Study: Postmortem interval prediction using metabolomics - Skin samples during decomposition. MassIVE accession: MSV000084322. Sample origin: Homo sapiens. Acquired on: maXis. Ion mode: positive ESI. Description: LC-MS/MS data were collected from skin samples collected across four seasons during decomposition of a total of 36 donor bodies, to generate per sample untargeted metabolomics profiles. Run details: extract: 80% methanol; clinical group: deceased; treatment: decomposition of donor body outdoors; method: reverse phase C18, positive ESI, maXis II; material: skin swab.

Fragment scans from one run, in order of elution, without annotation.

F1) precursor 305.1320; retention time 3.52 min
105.0271 ... 74 | 113.0550 ... 86 | 114.0942 ... 35 | 121.0676 ... 28 | 123.0449 ... 54 | 164.0708 ... 89 | 180.1502 ... 54 | 181.0882 ... 74 | 201.0997 ... 47 | 205.1190 ... 36
206.1528 ... 63 | 214.1169 ... 38 | 236.0047 ... 69 | 248.0768 ... 74 | 253.1657 ... 69 | 269.1865 ... 51 | 281.0523 ... 71 | 285.0656 ... 40 | 286.1755 ... 100 | 289.1537 ... 72
303.0745 ... 47

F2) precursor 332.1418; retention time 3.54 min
109.0920 ... 4 | 143.1028 ... 8 | 145.1046 ... 7 | 148.9786 ... 6 | 149.0267 ... 13 | 149.0588 ... 100 | 150.0641 ... 5 | 162.0560 ... 8 | 165.0501 ... 8 | 169.0830 ... 5
170.0920 ... 6 | 184.1389 ... 5 | 191.0620 ... 4 | 209.0826 ... 5 | 217.1003 ... 6 | 227.1151 ... 4 | 227.1397 ... 4 | 254.1508 ... 4 | 281.1739 ... 6 | 284.1118 ... 4
294.1705 ... 4 | 295.1805 ... 4 | 296.1507 ... 5 | 296.1963 ... 6 | 314.1097 ... 4 | 315.1194 ... 7 | 315.1660 ... 4 | 330.1922 ... 8

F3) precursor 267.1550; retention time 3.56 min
101.0536 ... 13 | 120.0365 ... 4 | 146.0876 ... 8 | 149.0099 ... 9 | 149.0580 ... 26 | 150.0531 ... 7 | 170.0513 ... 9 | 171.0945 ... 7 | 177.1183 ... 10 | 183.0877 ... 6
188.0825 ... 8 | 189.1490 ... 4 | 205.1570 ... 7 | 208.1170 ... 8 | 209.1576 ... 8 | 215.0070 ... 7 | 220.1305 ... 11 | 226.1335 ... 6 | 241.1597 ... 7 | 248.1439 ... 14
249.1001 ... 8 | 249.1541 ... 9 | 250.1724 ... 10 | 265.1004 ... 10 | 267.1555 ... 100

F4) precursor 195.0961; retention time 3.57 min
161.0065 ... 8 | 161.0621 ... 16 | 195.0972 ... 100

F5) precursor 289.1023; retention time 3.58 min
115.0347 ... 5 | 125.0977 ... 8 | 133.0989 ... 14 | 159.0764 ... 13 | 159.1140 ... 14 | 165.0840 ... 12 | 170.1176 ... 12 | 171.1103 ... 12 | 195.9697 ... 8 | 208.0106 ... 7
215.1258 ... 7 | 216.9995 ... 11 | 221.0218 ... 14 | 231.0562 ... 9 | 233.0638 ... 9 | 241.0322 ... 10 | 245.1122 ... 13 | 249.0481 ... 10 | 257.1023 ... 10 | 269.1288 ... 8
271.1557 ... 8 | 289.0993 ... 100

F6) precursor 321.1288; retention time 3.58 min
85.0603 ... 18 | 113.0568 ... 28 | 144.1134 ... 26 | 159.0866 ... 7 | 164.0599 ... 15 | 164.9808 ... 14 | 176.1224 ... 22 | 194.1045 ... 8 | 197.0129 ... 20 | 209.1097 ... 16
251.0726 ... 7 | 262.2120 ... 22 | 279.2135 ... 12 | 281.0482 ... 11 | 305.1702 ... 13 | 305.2295 ... 16 | 317.0559 ... 13 | 321.1275 ... 100

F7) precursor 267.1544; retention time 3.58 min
91.0515 ... 72 | 105.0342 ... 51 | 109.0977 ... 38 | 161.1237 ... 94 | 166.1131 ... 56 | 174.9978 ... 97 | 194.1457 ... 100 | 235.0782 ... 82 | 249.1061 ... 72 | 249.1309 ... 54
249.1746 ... 60 | 251.0959 ... 81 | 259.1538 ... 96

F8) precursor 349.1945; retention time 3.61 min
105.0150 ... 5 | 107.0448 ... 5 | 173.1136 ... 4 | 183.1016 ... 6 | 187.1038 ... 4 | 195.1694 ... 5 | 196.1362 ... 5 | 203.0819 ... 4 | 204.1025 ... 5 | 206.1232 ... 5
209.1144 ... 4 | 211.1335 ... 4 | 215.0167 ... 4 | 245.1293 ... 9 | 268.1187 ... 5 | 273.0864 ... 4 | 273.1569 ... 4 | 289.0728 ... 5 | 309.9805 ... 6 | 314.1591 ... 5
319.1668 ... 4 | 330.0497 ... 5 | 331.1332 ... 7 | 331.1765 ... 6 | 333.1947 ... 5 | 334.2981 ... 6 | 347.2494 ... 8 | 349.1909 ... 100

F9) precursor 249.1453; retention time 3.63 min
123.0618 ... 9 | 235.0107 ... 7 | 243.0954 ... 6 | 249.1442 ... 100

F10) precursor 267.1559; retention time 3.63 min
77.0289 ... 12 | 86.0957 ... 12 | 127.0785 ... 23 | 135.0769 ... 7 | 148.0539 ... 11 | 175.1173 ... 3 | 187.0990 ... 7 | 205.0731 ... 11 | 206.0918 ... 16 | 233.1512 ... 8
235.0873 ... 8 | 237.0781 ... 15 | 245.0376 ... 10 | 246.0873 ... 11 | 248.1712 ... 19 | 249.1233 ... 7 | 249.1649 ... 8 | 250.1475 ... 5 | 257.1290 ... 11 | 265.2465 ... 11
267.1576 ... 100

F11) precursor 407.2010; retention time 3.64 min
92.0517 ... 56 | 99.0798 ... 61 | 121.1004 ... 49 | 133.0408 ... 80 | 171.1026 ... 65 | 176.0622 ... 57 | 181.0491 ... 48 | 195.0956 ... 51 | 210.0833 ... 48 | 221.1052 ... 53
225.0650 ... 49 | 225.1009 ... 49 | 228.0839 ... 70 | 233.1146 ... 50 | 243.1129 ... 68 | 243.1453 ... 82 | 249.1187 ... 72 | 252.0847 ... 53 | 262.1808 ... 72 | 265.0932 ... 67
271.1372 ... 52 | 273.0825 ... 54 | 373.2088 ... 48 | 389.1687 ... 51 | 389.2016 ... 59 | 405.0819 ... 100 | 405.1787 ... 68 | 405.2280 ... 81

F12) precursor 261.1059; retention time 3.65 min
99.0397 ... 7 | 150.9996 ... 8 | 175.0779 ... 7 | 199.0504 ... 7 | 219.0471 ... 2 | 235.0824 ... 7 | 242.1124 ... 7 | 261.1065 ... 100

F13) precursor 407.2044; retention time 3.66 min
125.0946 ... 11 | 137.0577 ... 8 | 165.0927 ... 8 | 180.1028 ... 9 | 207.1419 ... 8 | 221.1571 ... 12 | 226.0843 ... 8 | 234.0793 ... 9 | 235.1371 ... 8 | 237.1572 ... 25
241.0717 ... 9 | 251.0913 ... 9 | 251.1177 ... 11 | 251.1669 ... 10 | 276.0062 ... 9 | 291.1518 ... 9 | 295.1420 ... 8 | 306.0997 ... 10 | 330.1891 ... 8 | 331.0970 ... 8
339.2257 ... 15 | 367.9942 ... 8 | 391.1642 ... 8 | 391.2008 ... 12 | 391.2613 ... 10 | 405.1561 ... 16 | 405.2678 ... 8 | 407.2048 ... 100

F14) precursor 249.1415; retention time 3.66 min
139.1109 ... 10 | 161.0882 ... 10 | 197.0225 ... 9 | 198.0906 ... 7 | 200.0409 ... 8 | 202.1301 ... 10 | 213.1204 ... 9 | 225.0378 ... 10 | 231.0799 ... 11 | 233.1016 ... 6
247.0063 ... 5 | 247.1361 ... 6 | 249.1450 ... 100

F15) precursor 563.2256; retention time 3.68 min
114.0554 ... 5 | 173.0980 ... 5 | 225.1646 ... 5 | 245.0387 ... 4 | 247.0829 ... 4 | 249.1070 ... 18 | 249.1457 ... 13 | 281.1354 ... 4 | 283.1024 ... 5 | 284.2157 ... 4
305.1656 ... 6 | 334.1638 ... 4 | 335.1828 ... 5 | 336.1592 ... 4 | 337.0286 ... 6 | 337.1059 ... 100 | 338.0019 ... 5 | 338.0998 ... 25 | 339.1189 ... 5 | 365.0978 ... 5
365.1360 ... 6 | 365.1956 ... 6 | 435.2212 ... 4 | 460.2845 ... 4 | 493.2232 ... 4 | 505.2686 ... 5 | 548.2248 ... 4 | 561.2777 ... 4

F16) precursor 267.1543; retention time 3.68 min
95.0794 ... 11 | 113.0551 ... 14 | 121.0971 ... 19 | 137.1325 ... 16 | 146.0893 ... 14 | 153.1312 ... 6 | 155.1010 ... 14 | 164.9934 ... 16 | 171.1219 ... 5 | 180.0735 ... 11
203.0558 ... 13 | 207.0417 ... 8 | 209.1577 ... 10 | 231.1403 ... 9 | 245.0581 ... 11 | 247.2436 ... 12 | 249.1145 ... 9 | 249.1350 ... 16 | 249.1602 ... 14 | 249.1786 ... 12
251.1316 ... 10 | 267.1565 ... 100

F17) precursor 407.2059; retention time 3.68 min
89.0484 ... 16 | 105.0312 ... 13 | 118.0507 ... 15 | 121.1030 ... 11 | 162.0849 ... 12 | 165.0186 ... 14 | 179.0612 ... 11 | 201.0814 ... 13 | 203.0658 ... 12 | 207.0975 ... 12
225.1012 ... 15 | 233.0719 ... 19 | 237.1505 ... 12 | 237.1923 ... 16 | 249.0330 ... 18 | 249.1115 ... 11 | 251.1136 ... 33 | 252.1264 ... 17 | 265.1337 ... 12 | 273.0669 ... 11
320.1361 ... 14 | 355.2037 ... 15 | 373.1902 ... 14 | 375.1825 ... 12 | 391.1555 ... 12 | 404.2567 ... 15 | 405.2172 ... 27 | 407.2033 ... 100

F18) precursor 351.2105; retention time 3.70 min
99.1369 ... 4 | 119.0315 ... 5 | 123.0845 ... 4 | 149.0536 ... 4 | 153.0758 ... 7 | 163.1105 ... 3 | 174.0990 ... 4 | 181.0756 ... 4 | 191.0609 ... 3 | 207.0824 ... 3
208.1339 ... 5 | 211.0915 ... 5 | 229.0406 ... 4 | 232.0378 ... 4 | 248.0240 ... 5 | 251.1250 ... 4 | 256.1478 ... 3 | 271.2670 ... 3 | 293.1584 ... 4 | 299.1551 ... 3
313.2559 ... 4 | 333.2107 ... 4 | 333.2619 ... 4 | 349.0964 ... 6 | 349.1566 ... 14 | 349.1929 ... 11 | 349.2611 ... 4 | 351.2080 ... 100

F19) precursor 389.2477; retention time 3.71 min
99.0806 ... 10 | 106.0713 ... 8 | 113.0977 ... 9 | 128.0772 ... 8 | 130.0588 ... 9 | 157.0973 ... 8 | 161.0546 ... 8 | 174.0847 ... 9 | 176.0806 ... 10 | 181.0234 ... 9
186.0665 ... 8 | 189.0866 ... 13 | 193.0494 ... 9 | 235.0811 ... 13 | 237.0363 ... 10 | 243.0632 ... 8 | 247.0835 ... 9 | 265.1566 ... 10 | 273.9842 ... 12 | 287.0678 ... 7
303.1565 ... 8 | 319.0935 ... 8 | 333.1696 ... 8 | 370.1988 ... 9 | 371.0409 ... 10 | 387.1823 ... 9 | 387.2325 ... 12 | 389.2431 ... 100

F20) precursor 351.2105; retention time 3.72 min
97.0462 ... 2 | 105.0306 ... 3 | 141.0849 ... 2 | 151.0867 ... 3 | 152.0750 ... 2 | 166.0954 ... 4 | 189.1254 ... 2 | 208.0472 ... 2 | 211.1340 ... 4 | 215.0700 ... 2
219.0695 ... 2 | 227.1508 ... 2 | 229.1373 ... 3 | 249.1296 ... 2 | 259.0262 ... 2 | 267.1801 ... 3 | 275.1078 ... 2 | 307.1972 ... 2 | 315.1740 ... 3 | 316.1994 ... 2
331.2285 ... 4 | 333.1975 ... 4 | 334.2115 ... 2 | 335.1264 ... 2 | 335.1648 ... 3 | 349.1629 ... 27 | 349.1953 ... 14 | 351.2079 ... 100

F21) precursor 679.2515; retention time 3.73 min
95.0843 ... 3 | 97.0635 ... 3 | 163.0997 ... 3 | 203.1013 ... 5 | 219.1376 ... 3 | 226.1407 ... 3 | 251.1515 ... 3 | 287.1656 ... 6 | 303.0298 ... 4 | 333.1963 ... 3
335.1728 ... 4 | 337.1017 ... 69 | 338.1098 ... 22 | 349.1993 ... 3 | 352.2067 ... 4 | 363.1005 ... 3 | 365.1317 ... 100 | 366.1357 ... 44 | 367.1013 ... 4 | 367.1419 ... 6
367.1774 ... 6 | 367.2091 ... 5 | 368.1354 ... 4 | 369.2271 ... 3 | 381.2254 ... 3 | 395.0960 ... 4 | 448.1747 ... 3 | 550.4169 ... 3

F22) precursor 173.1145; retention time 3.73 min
91.0470 ... 5 | 93.0499 ... 4 | 93.0698 ... 3 | 95.0577 ... 5 | 95.0853 ... 10 | 108.0630 ... 2 | 109.0673 ... 4 | 109.0979 ... 7 | 119.0828 ... 3 | 137.0959 ... 5
155.1041 ... 100 | 156.0639 ... 2 | 156.1065 ... 13 | 157.0672 ... 5 | 163.0352 ... 2

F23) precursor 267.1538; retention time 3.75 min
96.0414 ... 8 | 98.9728 ... 3 | 99.0421 ... 8 | 133.1091 ... 16 | 147.0509 ... 8 | 155.0847 ... 9 | 177.0921 ... 6 | 181.1062 ... 8 | 183.0862 ... 9 | 183.0990 ... 8
184.1012 ... 8 | 191.0678 ... 10 | 206.0790 ... 7 | 229.8747 ... 3 | 231.1234 ... 5 | 244.1158 ... 11 | 249.1476 ... 30 | 250.1347 ... 3 | 250.1467 ... 6 | 250.1983 ... 8
251.1626 ... 7 | 263.1114 ... 14 | 265.0476 ... 9 | 265.1227 ... 6 | 267.1513 ... 100

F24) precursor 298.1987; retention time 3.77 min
91.0607 ... 46 | 99.0781 ... 38 | 109.0627 ... 100 | 121.1032 ... 33 | 125.0594 ... 40 | 136.0809 ... 42 | 139.0118 ... 40 | 163.0033 ... 52 | 172.0079 ... 43 | 172.1175 ... 40
183.1196 ... 40 | 207.0466 ... 45 | 215.0922 ... 39 | 220.0987 ... 35 | 225.1253 ... 31 | 239.1995 ... 46 | 256.1039 ... 35 | 257.2276 ... 89 | 261.1711 ... 37 | 264.0351 ... 34
279.0476 ... 45 | 279.1474 ... 30 | 279.1847 ... 34 | 279.2299 ... 34 | 280.1930 ... 38 | 283.1690 ... 34 | 289.0555 ... 57 | 296.1702 ... 42

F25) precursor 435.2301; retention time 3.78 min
105.0351 ... 32 | 133.0600 ... 51 | 181.0446 ... 39 | 225.1466 ... 51 | 227.2091 ... 51 | 231.0499 ... 42 | 233.0508 ... 45 | 233.0951 ... 48 | 235.1385 ... 33 | 235.1783 ... 37
264.1754 ... 33 | 271.0655 ... 35 | 277.1284 ... 34 | 290.1791 ... 39 | 302.1216 ... 39 | 329.0783 ... 42 | 361.1793 ... 45 | 387.1227 ... 39 | 391.1252 ... 42 | 398.1221 ... 45
401.2082 ... 34 | 415.1509 ... 44 | 415.2168 ... 44 | 416.2783 ... 39 | 419.1652 ... 53 | 433.2036 ... 68 | 433.2307 ... 98 | 433.2678 ... 100

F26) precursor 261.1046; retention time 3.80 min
166.0754 ... 4 | 197.1519 ... 10 | 243.0328 ... 7 | 261.1074 ... 100

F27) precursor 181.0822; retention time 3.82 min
107.0843 ... 77 | 135.0560 ... 69 | 159.9745 ... 60 | 163.0734 ... 95 | 176.0240 ... 100

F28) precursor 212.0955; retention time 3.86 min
93.0639 ... 7 | 99.0403 ... 23 | 100.0433 ... 5 | 105.0331 ... 50 | 107.0856 ... 10 | 109.0535 ... 6 | 113.0861 ... 5 | 115.0766 ... 5 | 127.0722 ... 12 | 133.0715 ... 6
133.0990 ... 4 | 134.1122 ... 7 | 135.0867 ... 6 | 135.1161 ... 48 | 136.1181 ... 6 | 137.0641 ... 7 | 137.1044 ... 5 | 141.0249 ... 5 | 141.0732 ... 9 | 149.0067 ... 7
149.0566 ... 100 | 150.0578 ... 17 | 166.0907 ... 6 | 166.1220 ... 8 | 175.1471 ... 25 | 177.1499 ... 6 | 193.1557 ... 9 | 194.0885 ... 5

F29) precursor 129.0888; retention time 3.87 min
129.0876 ... 100

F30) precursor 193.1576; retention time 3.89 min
91.0459 ... 5 | 93.0689 ... 24 | 105.0688 ... 24 | 109.0727 ... 26 | 133.0934 ... 60 | 135.1129 ... 100 | 149.1281 ... 8 | 165.0067 ... 24 | 175.1451 ... 58 | 176.1317 ... 13
176.1496 ... 15

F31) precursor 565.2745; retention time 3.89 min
167.0343 ... 3 | 193.0376 ... 3 | 232.1569 ... 3 | 234.0876 ... 3 | 237.0821 ... 3 | 240.0628 ... 3 | 249.1323 ... 6 | 251.1597 ... 11 | 252.1400 ... 3 | 284.1790 ... 4
307.1573 ... 3 | 312.0584 ... 4 | 335.1667 ... 5 | 336.1740 ... 4 | 337.0190 ... 3 | 337.1007 ... 100 | 337.1636 ... 3 | 338.0566 ... 6 | 338.1085 ... 16 | 339.1202 ... 5
351.1933 ... 3 | 365.0763 ... 3 | 366.1278 ... 4 | 397.1449 ... 3 | 457.1710 ... 3 | 563.2854 ... 4 | 563.3210 ... 4 | 563.3580 ... 7

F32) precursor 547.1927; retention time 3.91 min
161.0950 ... 3 | 178.1236 ... 2 | 179.1062 ... 2 | 204.0470 ... 2 | 209.0821 ... 3 | 227.1090 ... 3 | 233.0793 ... 13 | 275.1773 ... 2 | 281.1670 ... 2 | 289.1493 ... 2
312.1667 ... 2 | 335.2109 ... 2 | 337.1038 ... 100 | 338.0956 ... 24 | 339.1173 ... 4 | 365.1142 ... 4 | 366.1402 ... 2 | 407.0544 ... 2 | 407.0786 ... 2 | 429.1632 ... 2
434.0683 ... 2 | 447.1124 ... 2 | 463.1684 ... 3 | 509.3144 ... 2 | 529.2302 ... 2 | 544.3029 ... 2 | 545.3100 ... 4 | 547.1961 ... 3

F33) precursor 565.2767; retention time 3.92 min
89.0573 ... 6 | 143.1043 ... 4 | 167.1034 ... 4 | 179.0577 ... 4 | 187.0811 ... 5 | 193.0438 ... 5 | 193.1139 ... 4 | 207.0863 ... 5 | 249.0832 ... 5 | 249.1458 ... 5
251.1560 ... 15 | 261.0897 ... 8 | 267.1823 ... 4 | 291.1604 ... 4 | 307.1474 ... 5 | 337.0075 ... 6 | 337.0542 ... 5 | 337.1029 ... 100 | 338.0946 ... 20 | 339.1218 ... 6
349.1625 ... 4 | 351.1425 ... 4 | 513.2885 ... 5 | 563.2481 ... 7 | 563.2859 ... 5 | 563.3157 ... 6 | 563.3765 ... 4 | 565.2733 ... 13

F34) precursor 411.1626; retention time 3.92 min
107.0872 ... 32 | 109.0977 ... 26 | 125.1003 ... 34 | 165.0873 ... 23 | 185.0773 ... 23 | 195.0940 ... 23 | 205.1455 ... 49 | 209.1031 ... 25 | 209.1316 ... 29 | 227.1208 ... 23
261.1067 ... 25 | 263.1607 ... 25 | 291.1237 ... 42 | 299.1632 ... 40 | 309.1305 ... 23 | 311.2262 ... 24 | 313.0397 ... 26 | 313.1035 ... 29 | 320.1021 ... 23 | 323.1188 ... 23
331.1138 ... 27 | 343.1927 ... 25 | 359.2488 ... 25 | 377.2161 ... 29 | 395.2581 ... 28 | 409.2057 ... 64 | 409.2622 ... 50 | 411.1599 ... 100

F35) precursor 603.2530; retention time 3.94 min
81.0356 ... 2 | 105.0673 ... 3 | 159.0848 ... 2 | 162.0033 ... 2 | 177.1088 ... 3 | 205.0942 ... 2 | 243.0975 ... 3 | 261.1094 ... 31 | 269.2007 ... 2 | 306.2610 ... 2
327.0980 ... 2 | 362.0856 ... 2 | 364.1727 ... 3 | 365.0191 ... 3 | 365.1321 ... 100 | 366.1405 ... 21 | 367.1411 ... 3 | 367.2041 ... 2 | 393.1787 ... 2 | 443.2450 ... 2
519.2820 ... 2

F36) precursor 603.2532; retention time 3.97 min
85.0306 ... 8 | 95.0439 ... 9 | 99.0332 ... 10 | 149.0615 ... 8 | 168.0773 ... 9 | 219.8761 ... 12 | 221.1136 ... 8 | 237.1166 ... 9 | 261.1102 ... 35 | 265.1435 ... 8
268.9090 ... 9 | 287.1613 ... 7 | 291.1273 ... 7 | 297.1461 ... 10 | 325.0952 ... 7 | 336.2067 ... 8 | 337.0727 ... 9 | 337.0995 ... 7 | 340.2189 ... 9 | 365.0950 ... 27
365.1322 ... 100 | 366.6893 ... 7 | 381.1862 ... 7 | 409.0536 ... 17 | 413.2259 ... 9 | 425.2523 ... 13 | 477.1930 ... 7 | 582.3553 ... 8

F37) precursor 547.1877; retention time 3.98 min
137.0657 ... 2 | 150.0582 ... 2 | 233.0745 ... 10 | 251.1485 ... 4 | 303.0874 ... 2 | 337.0064 ... 5 | 337.1005 ... 100 | 338.1014 ... 19 | 339.1058 ... 4 | 418.2181 ... 2
545.2775 ... 2

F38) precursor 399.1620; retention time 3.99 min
95.0452 ... 57 | 105.0289 ... 58 | 114.0549 ... 58 | 117.0877 ... 70 | 121.0978 ... 69 | 137.0830 ... 67 | 145.0509 ... 98 | 168.0657 ... 54 | 172.1241 ... 53 | 180.0485 ... 62
191.1211 ... 62 | 208.1262 ... 49 | 211.1527 ... 65 | 212.1073 ... 62 | 215.1375 ... 87 | 237.1464 ... 66 | 244.0854 ... 54 | 255.0312 ... 82 | 293.1139 ... 57 | 294.1824 ... 59
297.1730 ... 100 | 299.1306 ... 51 | 307.1485 ... 49 | 309.1711 ... 49 | 360.1620 ... 80 | 363.2074 ... 49 | 365.1388 ... 53 | 371.0853 ... 51

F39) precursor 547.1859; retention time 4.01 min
163.0708 ... 39 | 180.1103 ... 19 | 211.1007 ... 23 | 223.0906 ... 23 | 224.0790 ... 25 | 233.0522 ... 20 | 236.1172 ... 29 | 261.1029 ... 55 | 290.1595 ... 28 | 306.1565 ... 19
307.1491 ... 20 | 309.0965 ... 19 | 309.2037 ... 77 | 311.1537 ... 25 | 311.1786 ... 20 | 323.0693 ... 19 | 331.0590 ... 34 | 337.0452 ... 27 | 337.1078 ... 100 | 358.1154 ... 26
379.1990 ... 22 | 383.2253 ... 19 | 433.1618 ... 21 | 439.3174 ... 21 | 477.2567 ... 20 | 491.3753 ... 21 | 510.2551 ... 30 | 544.3030 ... 20

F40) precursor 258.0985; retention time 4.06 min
103.0726 ... 29 | 105.0316 ... 33 | 118.0865 ... 13 | 127.0593 ... 15 | 161.1040 ... 19 | 163.0728 ... 76 | 164.0361 ... 28 | 164.0751 ... 100 | 178.9987 ... 20 | 187.1234 ... 16
188.1660 ... 19 | 189.9954 ... 19 | 191.0534 ... 14 | 197.0058 ... 19 | 209.0791 ... 32 | 214.9961 ... 33 | 215.0170 ... 20 | 221.0898 ... 20 | 223.1256 ... 17 | 234.0559 ... 15
239.1112 ... 21 | 239.1406 ... 14 | 240.1300 ... 15

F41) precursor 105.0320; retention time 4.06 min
79.0128 ... 14 | 105.0308 ... 100

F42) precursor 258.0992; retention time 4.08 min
89.0536 ... 36 | 99.0820 ... 31 | 105.0340 ... 80 | 109.0662 ... 36 | 133.0189 ... 39 | 158.1039 ... 32 | 160.9930 ... 88 | 161.9794 ... 23 | 163.0598 ... 32 | 163.0793 ... 78
164.0813 ... 94 | 170.0947 ... 36 | 173.0495 ... 41 | 178.9844 ... 60 | 179.0083 ... 47 | 191.0533 ... 54 | 197.0094 ... 96 | 197.1852 ... 26 | 209.0235 ... 28 | 215.0044 ... 81
215.0250 ... 100 | 216.0286 ... 36 | 218.1220 ... 23 | 237.0580 ... 29 | 239.1314 ... 30 | 240.1368 ... 97 | 242.1296 ... 27 | 253.1435 ... 27

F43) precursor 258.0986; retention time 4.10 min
103.0736 ... 12 | 104.9876 ... 7 | 105.0136 ... 14 | 105.0341 ... 39 | 111.0750 ... 6 | 117.0877 ... 27 | 157.0455 ... 7 | 159.0258 ... 7 | 160.9880 ... 26 | 163.0731 ... 70
164.0789 ... 54 | 173.0463 ... 12 | 175.0314 ... 9 | 178.9999 ... 37 | 184.1573 ... 7 | 190.0489 ... 8 | 191.0574 ... 16 | 197.0087 ... 43 | 198.0116 ... 10 | 199.0191 ... 7
200.1650 ... 7 | 215.0184 ... 100 | 239.1257 ... 26 | 240.1267 ... 38 | 241.1322 ... 8 | 242.1124 ... 8 | 250.0931 ... 8 | 258.0989 ... 72

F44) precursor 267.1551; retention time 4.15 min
74.9489 ... 2 | 113.0782 ... 4 | 137.0610 ... 6 | 153.0487 ... 6 | 167.1380 ... 6 | 202.1481 ... 1 | 213.9834 ... 4 | 215.0130 ... 7 | 224.1262 ... 3 | 224.9799 ... 8
248.2456 ... 5 | 249.1447 ... 14 | 265.1381 ... 5 | 265.2511 ... 6 | 267.1532 ... 100

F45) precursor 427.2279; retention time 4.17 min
133.0888 ... 3 | 149.0593 ... 3 | 153.0824 ... 3 | 165.0537 ... 2 | 197.1578 ... 3 | 203.1257 ... 3 | 211.0934 ... 2 | 255.1164 ... 3 | 273.1238 ... 3 | 276.1588 ... 4
280.1046 ... 3 | 282.1987 ... 4 | 285.1088 ... 3 | 293.1035 ... 3 | 369.1648 ... 3 | 372.2069 ... 3 | 380.1507 ... 3 | 386.2877 ... 3 | 387.2036 ... 4 | 395.1375 ... 3
409.1519 ... 3 | 411.2538 ... 3 | 412.2347 ... 4 | 413.2337 ... 3 | 425.1418 ... 3 | 425.2110 ... 4 | 425.2667 ... 7 | 427.2229 ... 100

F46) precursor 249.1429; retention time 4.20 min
109.0956 ... 7 | 191.0561 ... 3 | 193.1051 ... 7 | 212.9714 ... 8 | 215.0170 ... 9 | 217.0743 ... 8 | 219.0089 ... 9 | 227.0587 ... 6 | 249.1428 ... 100

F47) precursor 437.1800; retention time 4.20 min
117.0662 ... 16 | 125.0922 ... 9 | 164.0540 ... 11 | 170.1094 ... 13 | 171.0915 ... 12 | 225.0893 ... 10 | 229.1947 ... 8 | 233.0779 ... 12 | 233.1116 ... 10 | 237.0529 ... 9
239.1660 ... 10 | 249.1447 ... 15 | 251.2118 ... 10 | 261.0871 ... 11 | 288.1151 ... 9 | 317.1289 ... 15 | 321.1402 ... 10 | 364.2115 ... 9 | 377.1585 ... 23 | 378.1535 ... 16
379.1950 ... 13 | 401.2213 ... 17 | 402.1667 ... 9 | 415.0959 ... 10 | 417.2020 ... 22 | 435.1643 ... 29 | 435.2382 ... 98 | 435.2567 ... 100

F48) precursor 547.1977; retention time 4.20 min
89.0635 ... 8 | 133.0899 ... 6 | 163.0414 ... 4 | 183.0925 ... 3 | 186.1521 ... 4 | 192.1003 ... 4 | 199.0849 ... 4 | 199.1030 ... 4 | 202.2081 ... 5 | 223.0626 ... 3
227.1258 ... 4 | 233.0756 ... 21 | 233.1292 ... 4 | 235.0682 ... 3 | 245.0351 ... 4 | 261.1010 ... 14 | 304.1216 ... 3 | 309.2041 ... 5 | 326.1678 ... 4 | 337.1020 ... 100
338.0123 ... 3 | 338.0573 ... 4 | 338.1071 ... 23 | 339.0957 ... 4 | 406.9648 ... 3 | 446.2949 ... 4 | 455.3479 ... 4 | 545.2834 ... 4

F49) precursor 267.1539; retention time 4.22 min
81.0699 ... 4 | 113.0888 ... 3 | 147.0775 ... 2 | 149.0533 ... 2 | 151.1241 ... 1 | 169.0982 ... 2 | 226.0652 ... 1 | 226.1227 ... 2 | 234.1108 ... 5 | 248.1179 ... 2
249.1123 ... 2 | 253.1091 ... 2 | 259.0853 ... 3 | 267.1538 ... 100

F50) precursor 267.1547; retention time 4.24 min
83.0769 ... 3 | 95.0841 ... 9 | 99.0633 ... 9 | 99.1156 ... 10 | 109.0304 ... 8 | 109.0962 ... 8 | 111.0015 ... 9 | 143.1077 ... 8 | 163.0441 ... 10 | 164.1512 ... 5
169.1244 ... 10 | 185.0658 ... 7 | 191.0529 ... 9 | 191.1804 ... 9 | 194.8589 ... 4 | 209.1045 ... 9 | 215.0575 ... 6 | 221.1547 ... 8 | 231.0987 ... 10 | 249.1183 ... 16
249.1925 ... 6 | 250.1674 ... 6 | 251.1932 ... 3 | 263.0417 ... 6 | 267.1511 ... 100

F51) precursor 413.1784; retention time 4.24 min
89.0560 ... 38 | 115.0285 ... 20 | 135.0593 ... 23 | 149.0572 ... 100 | 175.1102 ... 26 | 176.1095 ... 26 | 186.0923 ... 20 | 193.0819 ... 30 | 196.0816 ... 20 | 203.0939 ... 47
207.0966 ... 20 | 209.1524 ... 47 | 223.0695 ... 22 | 223.1522 ... 24 | 235.1286 ... 24 | 247.1160 ... 22 | 307.1226 ... 83 | 311.2202 ... 20 | 333.1061 ... 24 | 349.1252 ... 28
351.1303 ... 23 | 351.1487 ... 20 | 379.2421 ... 31 | 393.2803 ... 21 | 394.2550 ... 25 | 395.1782 ... 34 | 395.2464 ... 31 | 411.2224 ... 47
